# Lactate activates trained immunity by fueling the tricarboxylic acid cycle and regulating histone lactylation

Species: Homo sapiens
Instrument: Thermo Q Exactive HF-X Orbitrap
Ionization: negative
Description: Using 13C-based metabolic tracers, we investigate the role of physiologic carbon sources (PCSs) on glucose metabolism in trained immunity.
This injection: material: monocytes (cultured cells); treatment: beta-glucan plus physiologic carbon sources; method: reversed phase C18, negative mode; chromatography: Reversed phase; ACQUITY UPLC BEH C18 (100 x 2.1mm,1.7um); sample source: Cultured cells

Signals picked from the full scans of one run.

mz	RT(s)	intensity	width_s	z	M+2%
205.035	772	3.2e4	6	1	-
260.873	772	2.9e4	3	-	-
98.956	772	2.6e4	3	-	-
154.933	772	2.0e4	12	-	-
149.009	772	1.8e4	6	-	-
238.891	772	1.7e4	3	-	-
328.861	772	1.6e4	3	-	-
135.031	772	1.5e4	12	-	-
294.909	772	1.4e4	3	-	-
118.924	772	1.4e4	7	-	-
181.938	772	1.4e4	4	-	-
244.888	772	1.1e4	4	-	-
115.921	772	2.5e5	13	-	-
191.020	772	7.1e4	36	-	-
117.019	772	6.1e4	3	-	-
143.916	772	5.6e4	1	-	-
166.970	772	3.3e4	9	-	-
163.025	772	2.0e4	6	-	-
119.947	772	2.0e4	8	-	-
104.954	772	1.9e4	8	-	-
147.030	772	1.7e4	8	-	-
129.976	773	8.3e4	6	-	-
122.907	773	8.3e4	26	-	-
102.957	773	5.6e4	16	-	-
118.942	773	2.7e4	4	-	-
111.009	773	1.8e4	28	-	-
152.978	773	1.4e4	17	-	-
188.888	773	1.4e4	10	-	-
326.930	773	1.3e4	5	-	-
322.913	773	1.3e4	6	-	-
187.889	773	1.2e4	14	-	-
162.931	773	1.2e4	4	-	-
154.999	773	1.1e4	5	-	-
184.890	773	1.1e4	11	-	-
140.983	773	1.1e4	11	-	-
146.966	773	5.9e4	7	-	-
103.004	773	3.9e4	10	-	-
98.972	773	3.5e4	5	-	-
286.937	773	2.6e4	5	-	-
156.895	773	2.5e4	11	-	-
108.996	773	2.5e4	16	-	-
164.896	773	1.9e4	9	-	-
98.965	773	1.9e4	12	-	-
158.893	773	1.7e4	8	-	-
354.925	773	1.7e4	5	-	-
258.942	773	1.6e4	6	-	-
252.885	773	1.4e4	7	-	-
251.887	773	1.2e4	8	-	-
110.992	773	1.2e4	3	-	-
248.888	773	1.1e4	6	-	-
218.950	774	4.5e4	5	-	-
162.894	774	4.4e4	12	-	-
254.886	774	2.0e4	6	-	-
190.888	774	1.8e4	10	-	-
161.894	774	1.6e4	11	-	-
160.936	774	1.5e4	13	-	-
178.973	774	9.8e3	9	-	-
159.894	774	2.8e4	8	-	-
160.893	774	2.8e4	10	-	-
165.019	774	2.6e4	14	1	-
190.955	774	2.3e4	6	-	-
254.926	774	2.3e4	8	-	-
84.991	774	2.1e4	8	-	-
99.926	775	1.6e5	3	-	-
142.979	776	2.7e4	11	-	-
164.957	776	2.4e4	13	-	-
138.988	776	1.1e4	5	-	-
115.004	776	1.0e4	30	-	-
75.009	776	5.7e4	6	-	-
134.895	776	4.9e4	8	-	-
110.985	776	3.1e4	24	-	-
157.931	777	1.3e4	22	-	-
171.911	777	3.2e4	19	-	-
114.934	777	2.7e4	3	-	-
177.903	778	7.4e4	3	-	-
78.959	778	3.6e4	18	-	-
136.892	778	1.7e4	8	-	-
240.867	778	1.5e4	7	-	-
218.963	778	1.1e4	4	-	-
99.926	779	2.5e5	5	-	-
172.958	779	9.0e4	3	-	-
100.926	779	3.1e4	8	-	-
243.872	779	1.0e4	24	-	-
117.929	779	9.7e4	18	-	-
112.986	779	2.4e5	3	-	-
239.871	779	1.7e5	24	-	-
114.934	779	3.5e4	2	-	-
97.931	779	1.4e4	19	-	-
237.871	780	2.8e5	26	-	-
234.872	780	2.7e5	26	-	-
236.870	780	1.6e5	26	-	-
195.914	780	7.3e4	4	-	-
171.947	780	4.5e4	20	-	-
111.020	780	4.1e4	25	-	-
340.796	780	2.8e4	13	-	-
118.927	780	2.3e4	17	-	-
187.905	780	1.3e4	15	-	-
339.796	780	1.2e4	12	-	-
144.916	780	4.2e4	20	-	-
337.796	780	2.0e4	12	-	-
141.921	780	2.0e4	16	-	-
235.872	780	1.4e4	20	-	-
342.798	780	1.0e4	11	-	-
213.880	781	1.4e4	16	-	-
317.890	781	1.1e4	17	-	-
241.870	781	2.1e4	21	-	-
96.960	782	1.4e5	8	-	-
242.943	782	1.4e4	20	-	-
218.963	782	1.8e4	5	-	-
130.984	782	1.6e4	32	-	-
334.797	782	1.5e4	12	-	-
138.988	782	1.3e4	92	-	-
195.906	783	1.3e5	15	-	-
158.979	783	6.2e4	46	1	17
114.934	783	3.8e4	11	-	-
196.976	783	1.7e4	11	-	-
273.883	783	1.3e4	12	-	-
145.914	783	1.2e4	17	-	-
202.946	783	2.9e4	15	-	-
159.894	784	1.6e4	12	-	-
216.854	784	1.4e4	12	-	-
94.981	784	6.1e4	8	-	-
196.902	784	1.9e4	16	-	-
196.910	784	1.2e4	15	-	-
192.911	785	4.2e4	15	-	-
316.890	785	3.8e4	16	-	-
338.795	785	2.0e4	12	-	-
248.909	785	1.1e4	26	-	-
177.903	785	1.5e5	21	-	-
272.883	785	6.9e4	14	-	-
88.988	786	5.8e4	10	-	-
178.903	786	2.4e4	18	-	-
196.895	786	1.1e4	19	-	-
201.949	786	9.8e3	13	-	-
112.052	786	1.7e5	3	-	-
314.857	786	1.6e4	17	-	-
220.956	786	1.2e4	16	-	-
315.894	786	1.0e4	17	-	-
172.958	787	2.3e5	9	-	-
196.905	787	1.1e4	13	-	-
308.855	787	1.4e4	19	-	-
218.963	788	2.7e4	6	-	-
195.914	788	1.2e5	13	-	-
96.970	788	1.0e5	21	-	-
88.988	788	6.5e4	2	-	-
154.947	788	6.3e4	8	-	-
312.855	788	4.4e4	17	-	-
140.918	788	2.6e4	33	-	-
311.856	788	1.5e4	18	-	-
96.960	789	1.1e5	11	-	-
309.856	789	2.5e4	19	-	-
306.857	789	2.1e4	21	-	-
103.004	789	1.3e4	6	-	-
112.052	789	1.8e5	25	-	-
133.014	789	6.9e4	33	-	-
310.855	789	2.8e4	16	-	-
275.887	789	2.1e4	18	1	-
255.880	790	4.1e4	17	-	-
343.995	790	3.1e4	28	-	-
98.965	790	1.3e4	6	-	-
274.891	790	6.9e4	18	-	-
271.896	790	1.8e4	19	-	-
196.914	791	1.6e4	19	-	-
236.988	791	1.5e4	18	-	-
200.943	791	1.1e4	25	-	-
351.868	792	2.8e4	15	-	-
226.927	792	1.0e4	53	-	-
114.934	793	2.3e4	6	-	-
99.926	793	1.3e5	7	-	-
377.864	794	1.4e4	15	-	-
154.947	795	9.2e4	2	-	-
207.931	796	1.1e4	33	-	-
188.963	796	2.2e4	20	-	-
96.970	796	8.9e4	4	-	-
174.947	796	3.7e4	25	-	-
266.940	796	1.7e4	21	-	-
94.981	797	1.1e5	21	-	-
140.986	797	4.6e4	19	-	-
76.970	798	1.7e4	25	-	-
316.847	798	1.5e4	60	-	-
112.986	799	6.4e4	3	-	-
312.849	799	1.4e4	60	-	-
314.848	799	1.1e4	20	-	-
256.865	799	1.1e4	25	-	-
111.020	802	3.6e4	2	-	-
124.040	802	4.9e4	15	-	-
140.986	802	4.9e4	5	-	-
75.009	803	1.1e5	18	-	-
146.961	803	5.9e4	23	-	-
335.902	803	2.5e4	49	-	-
380.905	803	1.7e4	37	-	-
336.898	803	9.5e4	54	1	16
187.942	803	8.3e4	5	1	-
385.873	803	1.6e4	42	-	-
240.871	804	2.2e5	19	-	-
111.020	804	3.9e4	4	-	-
435.856	804	1.4e4	54	1	-
320.850	804	1.0e4	30	-	-
75.009	806	1.3e5	7	-	-
218.963	806	5.6e4	42	-	-
